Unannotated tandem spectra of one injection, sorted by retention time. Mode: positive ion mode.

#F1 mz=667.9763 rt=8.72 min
117.0868=0.556; 157.1174=0.239; 159.1301=0.148; 175.1298=1.000; 233.1679=0.309; 291.2183=0.154; 313.1972=0.122; 325.1950=0.345; 353.0746=0.405; 353.2499=0.130
365.1345=0.571; 366.1414=0.209; 389.2476=0.322; 407.3079=0.127; 425.3130=0.124; 447.2947=0.155; 505.3329=0.195; 564.3818=0.169

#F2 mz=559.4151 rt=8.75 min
97.0281=0.027; 108.0759=0.031; 119.0406=0.029; 144.0849=0.027; 145.0827=0.028; 201.1004=0.035; 211.1961=0.031; 221.0316=0.032; 228.1060=0.036; 234.1410=0.030
259.0454=0.027; 261.1452=0.033; 263.2305=0.029; 285.0122=0.035; 338.2588=0.028; 389.2287=0.027; 437.3342=0.030; 559.4173=1.000

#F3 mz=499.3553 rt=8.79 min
124.1152=0.052; 131.0726=0.055; 145.0618=0.078; 149.1295=0.062; 153.1204=0.057; 163.0812=0.063; 173.0944=0.055; 179.0971=0.067; 182.1319=0.058; 207.1319=0.060
251.2365=0.101; 279.2226=0.068; 327.2223=0.060; 337.1020=0.077; 380.7297=0.053; 483.3247=0.062; 497.3701=0.120; 499.3571=1.000

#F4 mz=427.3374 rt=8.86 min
85.0961=0.059; 95.0820=0.140; 121.1014=0.078; 133.0949=0.073; 141.0692=0.065; 145.0998=0.062; 149.1285=0.064; 151.1481=0.053; 155.1382=0.054; 157.0959=0.085
161.1032=0.067; 183.1183=0.056; 187.1457=0.069; 235.1690=0.055; 335.1686=0.054; 408.3338=0.057; 411.3658=0.075; 427.3376=1.000

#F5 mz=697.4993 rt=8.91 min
117.0863=0.604; 157.1189=0.307; 175.1297=1.000; 215.1425=0.141; 233.1725=0.649; 291.2124=0.404; 309.2789=0.140; 337.1035=0.170; 349.0529=0.174; 349.2692=0.163
367.0657=0.257; 389.2512=0.220; 423.1294=0.470; 447.2944=0.230; 479.1889=0.325; 505.3331=0.269; 553.2644=0.178; 695.4671=0.132

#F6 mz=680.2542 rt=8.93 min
337.1024=0.558; 338.1047=0.103; 365.1337=1.000; 366.1382=0.236; 367.1438=0.034

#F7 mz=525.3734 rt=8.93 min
105.0635=0.055; 109.0955=0.048; 133.0959=0.092; 149.0913=0.042; 149.1195=0.037; 161.1277=0.038; 173.1278=0.040; 187.1453=0.083; 188.1421=0.039; 191.0990=0.038
217.1576=0.128; 251.0518=0.043; 276.2381=0.044; 337.0956=0.074; 487.3777=0.048; 522.3571=0.051; 523.3264=0.065; 525.3705=1.000

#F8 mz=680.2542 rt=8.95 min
337.1029=0.403; 338.1078=0.113; 339.1109=0.024; 365.1344=1.000; 366.1365=0.223; 367.1365=0.025

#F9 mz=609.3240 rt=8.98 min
123.0765=0.093; 201.1197=0.072; 309.2741=0.161; 310.2855=0.072; 321.1435=0.134; 327.2259=0.763; 328.2287=0.396; 353.1873=0.074; 395.3630=0.284; 413.3728=0.199
479.2495=0.064; 497.2103=0.087; 553.2685=0.244; 554.2607=0.145; 606.3945=0.080; 607.4370=0.156; 607.5290=0.066; 609.3220=1.000

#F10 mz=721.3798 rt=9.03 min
154.0817=0.070; 175.1365=0.073; 211.0907=0.071; 301.0950=0.069; 313.1700=0.066; 314.9846=0.077; 337.1062=0.302; 338.1154=0.115; 365.1365=0.123; 367.1375=0.091
437.3318=0.078; 477.2335=0.076; 553.2364=0.077; 665.3104=0.105; 666.3196=0.069; 717.4946=0.064; 719.5063=0.089; 721.3764=1.000

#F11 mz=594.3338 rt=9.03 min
113.0544=0.130; 139.1075=0.111; 199.1280=0.170; 200.1492=0.121; 211.0921=0.186; 238.9981=0.173; 293.1767=0.107; 337.0967=0.135; 391.2062=0.143; 464.1939=0.134
481.2036=0.303; 493.2735=0.139; 511.3405=0.114; 519.2608=0.118; 520.2867=0.156; 537.2662=0.814; 538.2676=0.369; 594.3315=1.000

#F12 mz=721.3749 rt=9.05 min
108.0784=0.072; 109.0645=0.074; 133.0811=0.224; 233.1646=0.122; 255.0929=0.085; 309.0556=0.093; 337.1032=0.294; 338.1145=0.122; 365.1331=0.243; 441.3388=0.072
493.3418=0.077; 525.3399=0.075; 533.3132=0.106; 717.3969=0.073; 717.5806=0.094; 718.4918=0.115; 719.4865=0.160; 721.3715=1.000

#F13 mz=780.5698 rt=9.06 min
133.0807=0.099; 175.1279=0.291; 184.0697=0.133; 233.1778=0.132; 291.2152=0.141; 322.2467=0.103; 337.1038=1.000; 338.1076=0.374; 342.9046=0.099; 365.1333=0.134
366.1416=0.141; 465.3380=0.456; 466.3302=0.199; 496.3291=0.099; 523.3401=0.127; 572.4141=0.125; 777.5361=0.115; 778.5507=0.119

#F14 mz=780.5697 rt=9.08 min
117.0863=0.221; 175.1283=0.203; 233.1720=0.122; 273.1904=0.122; 337.1036=1.000; 338.1094=0.425; 339.1119=0.113; 365.1331=0.254; 434.8038=0.120; 465.3299=0.470
466.3419=0.138; 467.2952=0.135; 469.3201=0.143; 485.3291=0.143; 525.8438=0.123; 550.8798=0.136; 567.2324=0.112; 778.5534=0.135

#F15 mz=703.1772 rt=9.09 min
117.0871=0.142; 163.0731=0.111; 175.1309=0.232; 233.1701=0.141; 244.1650=0.110; 291.2133=0.153; 337.1022=1.000; 338.1053=0.598; 339.1052=0.112; 365.1339=0.910
367.0641=0.171; 369.0766=0.166; 377.3268=0.093; 425.1439=0.102; 438.2978=0.095; 467.3155=0.103; 540.4644=0.083; 701.4765=0.109

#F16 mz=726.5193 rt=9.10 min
117.0863=0.161; 175.1268=0.102; 186.1230=0.043; 233.1745=0.040; 273.2037=0.040; 291.2072=0.064; 302.7100=0.038; 337.1016=0.117; 365.1333=1.000; 366.1386=0.171
381.1128=0.042; 389.2502=0.081; 506.3387=0.046; 619.4049=0.039; 621.4154=0.050; 679.4509=0.043; 723.4867=0.047; 724.4331=0.039

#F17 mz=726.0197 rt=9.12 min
115.0701=0.061; 117.0879=0.195; 157.1185=0.127; 175.1280=0.116; 186.1206=0.076; 233.1717=0.163; 253.1905=0.042; 291.2135=0.088; 309.2235=0.035; 337.1050=0.066
365.1334=1.000; 366.1420=0.092; 407.3009=0.060; 466.3398=0.035; 505.3298=0.053; 523.3820=0.039; 723.3868=0.052; 723.4589=0.055

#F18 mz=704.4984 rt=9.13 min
175.1336=0.173; 233.1761=0.134; 337.1044=0.169; 338.1087=0.136; 339.1099=0.114; 365.1356=1.000; 366.1379=0.120; 369.0761=0.115; 425.1507=0.085; 447.2884=0.194
496.3291=0.094; 506.3337=0.072; 522.4445=0.099; 540.4619=0.387; 541.4676=0.119; 542.4488=0.145; 679.4605=0.096; 702.5200=0.173

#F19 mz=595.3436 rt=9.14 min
183.0269=0.012; 233.0735=0.019; 239.0147=0.013; 257.0221=0.030; 258.0374=0.022; 259.0299=0.025; 260.0323=0.012; 279.1541=0.013; 437.2169=0.012; 465.2044=0.046
483.2126=0.029; 493.2821=0.013; 521.2565=0.022; 539.2787=0.163; 540.2850=0.058; 592.3483=0.015; 593.3301=0.012; 595.3441=1.000

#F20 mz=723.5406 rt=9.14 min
115.0685=0.260; 117.0863=0.489; 157.1230=0.136; 175.1289=0.735; 197.1150=0.171; 233.1716=0.790; 291.2151=0.434; 365.1361=1.000; 389.2517=0.187; 407.2985=0.241
447.2842=0.166; 465.3400=0.172; 505.3297=0.173; 542.4452=0.278; 543.4405=0.194; 563.3813=0.154; 679.4599=0.142; 721.3715=0.462

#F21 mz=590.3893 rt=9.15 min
165.0140=0.052; 167.0296=0.059; 183.0267=0.093; 211.0206=0.100; 239.0150=0.114; 257.0267=1.000; 258.0289=0.116; 275.0348=0.034; 313.0865=0.053

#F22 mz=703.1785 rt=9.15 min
115.0721=0.058; 117.0870=0.089; 175.1305=0.132; 233.1748=0.149; 244.1623=0.067; 291.2160=0.060; 337.1040=0.798; 338.1054=0.398; 339.1068=0.146; 351.0663=0.075
365.1346=0.434; 425.1396=0.116; 523.4626=0.075; 540.4622=1.000; 541.4628=0.397; 542.4390=0.540; 543.4481=0.148; 701.4155=0.060

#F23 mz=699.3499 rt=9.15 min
138.0882=0.031; 233.1775=0.027; 291.2139=0.022; 337.1020=1.000; 338.1075=0.172; 339.1034=0.024; 369.0753=0.023; 385.2296=0.029; 447.2854=0.025; 522.4611=0.021
540.4591=0.229; 541.4573=0.046; 621.4133=0.024

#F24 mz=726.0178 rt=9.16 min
99.0745=0.037; 117.0876=0.207; 157.1202=0.042; 175.1292=0.216; 186.1211=0.114; 233.1733=0.292; 244.1616=0.039; 291.2174=0.082; 331.2120=0.054; 349.2590=0.043
365.1340=1.000; 366.1371=0.168; 389.2453=0.084; 447.2931=0.064; 505.3416=0.087; 563.3778=0.055; 621.4165=0.053; 679.4568=0.039

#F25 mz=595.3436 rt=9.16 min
109.0972=0.038; 125.0843=0.038; 137.1244=0.042; 199.1246=0.091; 233.0737=0.154; 269.1354=0.046; 315.0913=0.042; 391.2008=0.061; 463.1976=0.060; 537.2736=0.133
538.2681=0.065; 539.2833=0.188; 540.2717=0.048; 591.4536=0.042; 592.4238=0.045; 593.3297=0.269; 593.4465=0.073; 595.3442=1.000

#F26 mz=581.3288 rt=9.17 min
149.0167=0.052; 173.0319=0.082; 242.1380=0.063; 262.9886=0.054; 277.1323=0.058; 281.2098=0.060; 305.1269=0.096; 311.2184=0.069; 324.3321=0.056; 337.1049=0.054
413.3595=0.056; 463.2695=0.053; 476.3429=0.052; 480.2513=0.090; 525.2618=0.166; 578.4526=0.084; 579.3221=0.054; 581.3280=1.000

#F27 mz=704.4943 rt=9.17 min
175.1311=0.115; 302.2052=0.091; 337.1033=0.170; 338.1046=0.233; 339.1084=0.128; 365.1350=0.926; 366.1374=0.069; 369.0740=0.055; 389.2473=0.064; 425.1407=0.088
447.2886=0.053; 505.3315=0.063; 540.4600=1.000; 541.4617=0.277; 542.4396=0.703; 543.4444=0.240; 544.4429=0.098; 702.5168=0.192

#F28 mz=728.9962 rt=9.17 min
117.0865=0.049; 157.1191=0.030; 175.1282=0.031; 186.1232=0.065; 215.1432=0.029; 233.1722=0.078; 291.2165=0.036; 365.1331=1.000; 366.1379=0.196; 367.1456=0.027
389.2443=0.035; 447.2836=0.055; 505.3331=0.042; 563.3724=0.051; 621.4105=0.025; 726.4793=0.115; 727.4844=0.041; 729.0010=0.194

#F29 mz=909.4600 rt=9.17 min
158.9702=0.080; 261.1328=0.075; 278.0887=0.075; 337.0996=0.137; 337.8743=0.091; 593.3267=0.170; 594.3376=0.193; 595.3425=1.000; 596.2968=0.087; 596.3489=0.381
597.3766=0.091; 629.4758=0.081; 673.3658=0.087; 855.7353=0.081; 859.6377=0.080; 902.5521=0.084; 905.6249=0.077; 907.6243=0.087

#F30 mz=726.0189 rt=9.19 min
115.0721=0.076; 117.0857=0.145; 175.1304=0.231; 186.1207=0.104; 197.1117=0.042; 204.1493=0.040; 215.1455=0.048; 233.1700=0.206; 244.1646=0.059; 291.2114=0.107
292.2218=0.054; 365.1319=1.000; 366.1388=0.171; 389.2478=0.069; 425.3098=0.041; 445.2733=0.054; 447.2898=0.134; 505.3327=0.142

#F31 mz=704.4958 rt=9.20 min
157.1178=0.104; 163.0758=0.082; 175.1255=0.089; 233.1722=0.112; 337.0998=0.207; 338.1084=0.206; 365.1318=1.000; 366.1392=0.206; 425.1447=0.093; 426.1430=0.122
505.3353=0.073; 522.4544=0.106; 540.4630=0.684; 541.3936=0.071; 541.4625=0.472; 542.4390=0.461; 543.4440=0.186; 702.5132=0.247

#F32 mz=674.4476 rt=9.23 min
205.0834=0.102; 223.0563=0.129; 251.1231=0.141; 277.0666=0.233; 295.0803=0.239; 305.0629=1.000; 306.0659=0.122; 323.0716=0.823; 324.0930=0.121; 337.0975=0.251
365.1373=0.446; 379.1371=0.569; 380.1382=0.189; 381.1451=0.094; 407.2040=0.253; 435.2016=0.298; 509.2716=0.093; 672.4567=0.130

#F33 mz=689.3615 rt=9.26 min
97.0455=0.085; 197.0035=0.121; 215.0167=0.145; 233.0279=0.118; 233.0854=0.093; 337.1001=0.186; 365.1382=0.100; 369.0730=0.079; 406.1667=0.088; 423.2016=0.137
479.2578=0.706; 480.2687=0.141; 497.2676=0.174; 498.2774=0.127; 499.2809=0.076; 600.3922=0.085; 633.2928=0.213; 689.3630=1.000

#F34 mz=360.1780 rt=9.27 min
105.0286=1.000; 106.0349=0.052; 111.0452=0.045; 113.0529=0.027; 123.0397=0.025; 149.0213=0.185; 162.9817=0.029; 163.0722=0.487; 164.0740=0.030; 219.1145=0.025

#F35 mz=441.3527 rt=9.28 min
95.0807=0.048; 98.0590=0.074; 108.0888=0.061; 113.0563=0.039; 137.1243=0.044; 145.0978=0.035; 180.9736=0.037; 180.9917=0.036; 201.1598=0.040; 227.1387=0.036
259.2527=0.057; 311.2719=0.037; 351.2794=0.039; 356.3225=0.041; 370.2762=0.038; 407.3558=0.050; 439.3455=0.038; 441.3528=1.000

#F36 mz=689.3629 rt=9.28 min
175.1280=0.085; 253.0737=0.073; 271.0810=0.097; 321.1226=0.096; 337.0989=0.193; 365.1353=0.074; 423.1946=0.118; 441.2145=0.070; 479.2622=0.499; 497.2737=0.313
498.2841=0.070; 510.4464=0.119; 552.4229=0.073; 577.2349=0.089; 633.3180=0.202; 634.3041=0.082; 687.4962=0.137; 689.3616=1.000

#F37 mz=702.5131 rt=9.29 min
117.0863=0.201; 175.1302=0.130; 233.1705=0.180; 273.2078=0.098; 291.2211=0.068; 337.1006=0.417; 338.1042=0.221; 365.1405=0.185; 389.2458=0.058; 409.2515=0.058
425.1443=0.073; 447.3065=0.107; 540.4620=1.000; 541.4626=0.367; 542.4271=0.082; 621.4207=0.093; 681.6539=0.067; 702.5073=0.206

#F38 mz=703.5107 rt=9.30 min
117.0867=0.131; 157.1182=0.171; 175.1337=0.127; 233.1727=0.077; 244.1640=0.070; 291.2091=0.076; 313.1980=0.093; 337.1000=0.163; 365.1373=0.415; 369.0790=0.083
522.4468=0.106; 537.2660=0.089; 540.4653=1.000; 541.4585=0.359; 542.4670=0.075; 679.4560=0.075; 701.5237=0.079; 703.5178=0.177

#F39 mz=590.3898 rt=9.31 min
113.0913=0.063; 149.1028=0.055; 161.1389=0.052; 163.1517=0.058; 167.0299=0.081; 183.0321=0.060; 184.1043=0.056; 199.1324=0.070; 211.0224=0.328; 239.0151=0.217
247.0915=0.055; 257.0293=1.000; 258.0292=0.167; 275.0413=0.127; 309.2766=0.177; 395.3696=0.060; 428.3973=0.073; 588.3819=0.059

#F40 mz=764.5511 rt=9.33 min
127.0724=0.056; 137.0574=0.098; 154.0843=0.156; 155.0640=0.073; 190.1098=0.077; 283.2651=0.143; 337.1049=0.149; 365.1346=0.189; 367.1339=0.056; 447.3255=0.130
466.3613=0.056; 566.4818=0.173; 568.4993=0.078; 584.4863=1.000; 585.4912=0.182; 586.4825=0.113; 602.5037=0.158; 760.5428=0.059

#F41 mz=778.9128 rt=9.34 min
117.0995=0.300; 175.1291=0.701; 233.1712=1.000; 309.2874=0.366; 337.1024=0.309; 407.3017=0.454; 425.3217=0.375; 448.2882=0.311; 459.3192=0.650; 460.3296=0.316
461.3354=0.475; 541.4005=0.357; 558.4079=0.309; 563.3618=0.385; 602.4966=0.306; 621.4211=0.737; 776.5737=0.677; 777.4017=0.878

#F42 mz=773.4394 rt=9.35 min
117.0866=0.022; 337.1033=0.307; 338.1054=0.029; 339.0336=0.034; 365.0130=0.022; 383.0227=0.024; 459.3228=1.000; 460.3253=0.363; 461.3282=0.052; 462.3277=0.023
477.3300=0.031

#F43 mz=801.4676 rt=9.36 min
262.2480=0.077; 263.2500=0.022; 285.2065=0.021; 325.2698=0.023; 337.1064=0.048; 338.1023=0.025; 356.3466=0.026; 365.1323=0.483; 366.1342=0.090; 437.3379=0.025
459.3211=1.000; 459.5044=0.028; 460.3263=0.354; 461.3291=0.061; 600.5729=0.031; 798.4684=0.023; 799.5668=0.041; 799.6017=0.053

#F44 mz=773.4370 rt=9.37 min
337.1024=0.290; 338.1057=0.050; 459.3224=1.000; 460.3232=0.305; 461.3280=0.046

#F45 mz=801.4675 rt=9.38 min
83.0576=0.035; 184.0692=0.074; 276.2305=0.040; 280.2620=0.056; 337.1061=0.035; 352.9142=0.036; 362.1534=0.034; 365.1348=0.872; 366.1381=0.141; 459.3192=1.000
460.2870=0.048; 460.3245=0.358; 461.3300=0.073; 478.3318=0.039; 585.4051=0.040; 602.6070=0.037; 798.5557=0.033; 799.5858=0.076

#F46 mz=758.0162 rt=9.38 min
117.0858=0.290; 175.1322=0.215; 186.1259=0.219; 215.1382=0.214; 233.1727=0.213; 291.2124=0.217; 389.2463=0.355; 447.2853=0.397; 459.3184=0.245; 505.3254=0.239
560.5023=0.160; 576.4982=0.148; 621.4177=0.201; 679.4552=0.172; 723.5562=0.184; 737.5058=0.193; 755.5712=0.288; 758.0201=1.000

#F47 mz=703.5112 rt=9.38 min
115.0736=0.189; 157.1208=0.344; 163.0732=0.177; 175.1277=0.317; 233.1685=0.181; 291.2088=0.219; 365.1311=1.000; 389.2489=0.213; 423.1233=0.293; 447.2935=0.267
540.4733=0.268; 541.4650=0.269; 555.2688=0.241; 585.4101=0.212; 679.4598=0.194; 701.4380=0.242; 701.5093=0.231; 703.5036=0.687

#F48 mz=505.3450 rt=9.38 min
109.0979=0.082; 119.0831=0.101; 123.1126=0.070; 152.9973=0.105; 157.1111=0.059; 199.1147=0.078; 199.1363=0.083; 302.2079=0.079; 365.1260=0.099; 392.2719=0.067
447.3453=0.054; 473.3185=0.061; 489.3180=0.063; 503.3411=0.100; 503.3760=0.059; 505.3469=1.000

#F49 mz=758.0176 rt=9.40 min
117.0864=0.223; 157.1008=0.130; 175.1291=0.468; 185.0729=0.148; 233.1705=0.319; 244.1617=0.143; 273.1844=0.245; 302.2041=0.153; 387.2382=0.173; 389.2499=0.262
445.2309=0.132; 447.2904=0.205; 505.3334=0.216; 560.5005=0.188; 577.4978=0.143; 722.5581=0.216; 755.5390=0.350; 758.0191=1.000

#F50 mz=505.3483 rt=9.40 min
107.0828=0.041; 137.0910=0.046; 139.1120=0.047; 142.1249=0.044; 150.0934=0.038; 193.0809=0.045; 199.1306=0.080; 202.8889=0.043; 302.7095=0.053; 360.1541=0.056
397.9733=0.045; 462.3459=0.042; 482.3529=0.040; 483.3899=0.039; 488.3243=0.046; 503.3346=0.046; 503.3679=0.054; 505.3452=1.000

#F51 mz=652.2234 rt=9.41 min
141.0871=0.021; 193.0813=0.036; 237.0853=0.023; 241.1796=0.021; 265.1588=0.022; 311.2905=0.273; 312.2945=0.022; 337.1016=1.000; 338.1073=0.296; 339.1104=0.060
365.1281=0.024; 585.4103=0.104; 586.4105=0.037; 649.5015=0.022

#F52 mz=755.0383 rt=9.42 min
117.0866=0.323; 157.1184=0.482; 175.1298=0.882; 186.1223=0.570; 204.1480=0.193; 215.1431=0.213; 233.1716=1.000; 273.1844=0.205; 291.2125=0.363; 299.7302=0.207
337.0985=0.321; 367.2633=0.218; 389.2482=0.259; 407.2955=0.270; 447.2869=0.230; 505.3318=0.410; 679.4586=0.212; 755.0359=0.398

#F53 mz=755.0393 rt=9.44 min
117.0877=0.903; 157.1176=0.411; 175.1295=0.619; 215.1403=0.293; 233.1727=1.000; 234.1728=0.180; 291.2182=0.641; 313.1991=0.208; 337.1049=0.158; 349.2624=0.166
389.2556=0.263; 407.3019=0.216; 447.2947=0.231; 505.3295=0.293; 563.3735=0.288; 621.4209=0.260; 737.4966=0.180; 755.0426=0.199

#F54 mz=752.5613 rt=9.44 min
99.0775=0.237; 115.0714=0.183; 117.0881=0.800; 157.1199=0.275; 175.1305=0.568; 215.1401=0.170; 233.1720=1.000; 291.2120=0.441; 309.2245=0.164; 349.2566=0.245
389.2520=0.366; 407.2985=0.263; 447.2912=0.309; 465.3421=0.325; 505.3359=0.246; 621.4057=0.240; 679.4616=0.244; 744.0632=0.165

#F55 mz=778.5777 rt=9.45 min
115.0708=0.227; 117.0873=0.168; 157.1229=0.163; 175.1327=0.149; 195.1523=0.132; 232.8464=0.115; 233.1691=0.342; 234.1766=0.134; 247.8313=0.117; 305.8668=0.126
331.7332=0.121; 337.1039=1.000; 338.1085=0.171; 447.2823=0.263; 460.3196=0.124; 505.3444=0.140; 609.9345=0.116; 776.5615=0.260

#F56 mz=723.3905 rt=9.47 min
117.0878=0.044; 140.0675=0.043; 161.1308=0.049; 233.1681=0.085; 283.2588=0.081; 337.1065=0.118; 379.3263=0.043; 413.2928=0.049; 447.2951=0.082; 503.3203=0.054
593.3396=0.047; 621.3232=0.084; 622.3173=0.059; 667.3271=0.094; 668.3223=0.068; 669.3259=0.069; 721.3694=0.117; 723.3942=1.000

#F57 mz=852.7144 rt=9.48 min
137.1296=0.081; 233.1715=0.078; 241.1727=0.098; 262.2451=0.094; 283.2611=1.000; 284.2593=0.213; 323.0280=0.087; 337.1067=0.155; 365.0434=0.088; 505.4039=0.118
537.3370=0.155; 538.3309=0.138; 575.4976=0.112; 668.5878=0.086; 849.4423=0.133; 849.5685=0.109; 850.6315=0.089; 852.7228=0.235

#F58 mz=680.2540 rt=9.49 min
113.1264=0.024; 124.0809=0.026; 184.1623=0.021; 201.1565=0.021; 213.1073=0.031; 259.1208=0.038; 275.0266=0.020; 291.2360=0.020; 337.1040=0.529; 338.1055=0.138
339.1233=0.029; 351.2483=0.023; 365.0838=0.029; 365.1344=1.000; 366.1377=0.252; 368.1530=0.033; 677.4621=0.042; 677.5527=0.022

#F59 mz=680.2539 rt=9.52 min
171.1378=0.021; 293.1820=0.030; 337.1036=0.459; 338.1072=0.141; 365.1333=1.000; 366.1377=0.175; 367.1368=0.023; 677.5013=0.026

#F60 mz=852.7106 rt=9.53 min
127.1453=0.145; 161.1118=0.082; 177.1080=0.091; 181.1924=0.070; 283.2614=1.000; 284.2578=0.081; 299.1693=0.085; 337.2359=0.090; 359.3221=0.103; 441.2993=0.073
588.9117=0.077; 737.4277=0.077; 808.0309=0.166; 849.4453=0.074; 849.6173=0.106; 850.5832=0.087; 850.6310=0.075; 852.7008=0.217

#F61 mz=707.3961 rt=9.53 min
115.0697=0.016; 295.0059=0.062; 296.0066=0.044; 297.0091=0.015; 313.0168=0.018; 365.1346=0.237; 366.1381=0.080; 477.2036=0.014; 505.2768=0.020; 506.2762=0.020
577.2554=0.082; 578.2734=0.017; 595.2718=0.020; 596.2747=0.016; 633.3248=0.014; 651.3328=0.126; 652.3391=0.042; 707.3954=1.000

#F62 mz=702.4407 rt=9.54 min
221.0063=0.074; 223.0223=0.200; 249.0006=0.152; 250.0020=0.037; 267.0107=0.102; 276.9953=0.078; 295.0068=1.000; 295.0505=0.039; 296.0118=0.087; 313.0157=0.964
314.0223=0.142; 337.0992=0.046; 365.1364=0.048; 369.0783=0.297; 425.1404=0.123; 447.2855=0.043; 481.2043=0.086; 482.2101=0.034

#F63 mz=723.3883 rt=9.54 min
115.0734=0.046; 175.1316=0.076; 283.2622=0.050; 337.1027=0.098; 411.2430=0.031; 465.3430=0.035; 519.2612=0.032; 593.3288=0.079; 611.2590=0.052; 621.3314=0.078
667.3226=0.169; 668.3395=0.039; 669.3368=0.033; 679.4627=0.044; 720.4785=0.071; 721.3727=0.057; 721.5055=0.052; 723.3929=1.000

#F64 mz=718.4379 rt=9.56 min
209.0049=0.240; 239.0152=0.293; 239.0892=0.402; 255.0075=0.214; 265.0032=0.256; 283.0022=0.182; 283.0780=0.206; 311.0059=0.274; 311.0723=0.225; 323.1489=0.248
329.0175=0.255; 337.1060=1.000; 367.1420=0.385; 399.2254=0.193; 423.2005=0.483; 437.2159=0.236; 525.2671=0.233; 531.3539=0.200

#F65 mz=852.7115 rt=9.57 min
143.0631=0.050; 201.1172=0.062; 257.0863=0.047; 283.2628=1.000; 284.2643=0.228; 316.2438=0.047; 327.1191=0.049; 329.2353=0.067; 353.2139=0.047; 446.0785=0.048
449.3231=0.200; 450.3290=0.068; 491.1295=0.049; 567.4379=0.062; 849.4672=0.075; 849.5505=0.063; 850.4683=0.047; 852.7093=0.196

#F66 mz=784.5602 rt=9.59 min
117.0844=0.244; 157.1202=0.395; 159.1341=0.375; 175.1295=1.000; 215.1438=0.731; 233.1695=0.632; 234.1780=0.245; 235.1573=0.246; 244.1621=0.266; 273.1824=0.272
291.2113=0.412; 328.7463=0.288; 349.2559=0.344; 365.1308=0.435; 389.2518=0.408; 621.4186=0.365; 679.4612=0.309; 781.5645=0.275

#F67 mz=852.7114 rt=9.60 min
133.0812=0.073; 151.1054=0.051; 271.2644=0.047; 283.2603=1.000; 284.2662=0.180; 327.1959=0.069; 405.3012=0.058; 415.2747=0.070; 443.2982=0.047; 449.3263=0.052
508.3835=0.057; 523.3554=0.056; 715.4549=0.046; 745.4150=0.046; 808.0196=0.060; 849.7093=0.059; 850.6162=0.063; 852.7125=0.374

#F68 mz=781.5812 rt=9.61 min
115.0719=0.383; 117.0860=0.671; 157.1200=0.492; 175.1317=1.000; 186.1183=0.361; 215.1404=0.277; 215.1612=0.254; 233.1714=0.962; 244.1631=0.214; 291.2141=0.390
292.2114=0.203; 390.2534=0.205; 407.2989=0.208; 425.3031=0.295; 447.2901=0.378; 505.3400=0.210; 621.4183=0.219; 779.4623=0.206

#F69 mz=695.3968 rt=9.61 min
133.0943=0.027; 177.1015=0.031; 211.0244=0.039; 239.1611=0.045; 279.1224=0.031; 283.0169=0.028; 293.2118=0.038; 419.2030=0.031; 519.2447=0.028; 521.2623=0.043
565.2633=0.052; 593.3262=0.103; 594.3293=0.033; 621.3203=0.058; 639.3287=0.029; 693.3843=0.040; 693.4637=0.052; 695.3964=1.000

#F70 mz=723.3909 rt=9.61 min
117.0861=0.226; 175.1255=0.151; 233.1716=0.065; 283.2636=0.110; 337.1042=0.155; 338.1089=0.103; 389.2442=0.081; 409.2696=0.067; 438.2850=0.085; 447.2866=0.068
505.3424=0.080; 563.3654=0.165; 662.1863=0.063; 679.4495=0.099; 721.4031=0.156; 721.5242=0.124; 721.6271=0.066; 723.3941=1.000

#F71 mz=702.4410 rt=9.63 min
221.0052=0.060; 223.0226=0.157; 248.9998=0.285; 267.0111=0.241; 269.0227=0.055; 276.9986=0.073; 295.0063=1.000; 296.0108=0.111; 297.0229=0.555; 313.0169=0.653
314.0186=0.133; 315.0331=0.670; 323.0749=0.125; 369.0792=0.284; 371.0922=0.089; 379.1349=0.060; 425.1410=0.174; 427.1589=0.078

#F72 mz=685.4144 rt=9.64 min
225.0374=0.169; 227.1219=0.069; 243.1317=0.063; 249.0015=0.172; 251.0150=0.115; 267.0115=0.158; 279.0774=0.060; 287.1657=0.059; 294.9626=0.066; 295.0074=0.377
297.0234=1.000; 313.0168=0.292; 315.0317=0.665; 316.0345=0.099; 337.1186=0.076; 338.1076=0.081; 369.0802=0.125; 383.1469=0.062

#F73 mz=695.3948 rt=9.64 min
138.0614=0.029; 199.1347=0.030; 200.1268=0.030; 251.1205=0.040; 293.1429=0.028; 303.0167=0.029; 337.0939=0.057; 358.1194=0.031; 383.2465=0.029; 419.1961=0.056
521.2672=0.034; 563.3765=0.064; 593.3275=0.049; 621.3336=0.060; 639.3472=0.081; 693.3773=0.044; 693.4526=0.076; 695.3957=1.000

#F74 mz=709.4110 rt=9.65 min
297.0225=0.019; 299.0254=0.012; 315.0350=0.018; 337.1041=0.021; 365.1356=0.140; 366.1366=0.040; 521.2054=0.013; 577.2605=0.020; 579.2800=0.060; 580.2799=0.013
595.2629=0.017; 633.3203=0.016; 651.3318=0.058; 652.3381=0.027; 653.3459=0.081; 654.3519=0.028; 707.3968=0.516; 709.4119=1.000

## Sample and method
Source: Homo sapiens
MS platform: maXis
Study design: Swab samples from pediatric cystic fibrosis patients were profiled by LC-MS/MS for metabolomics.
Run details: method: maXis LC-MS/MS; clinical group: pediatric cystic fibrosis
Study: Pediatric CF samples
Tags: Cystic fibrosis, pediatric
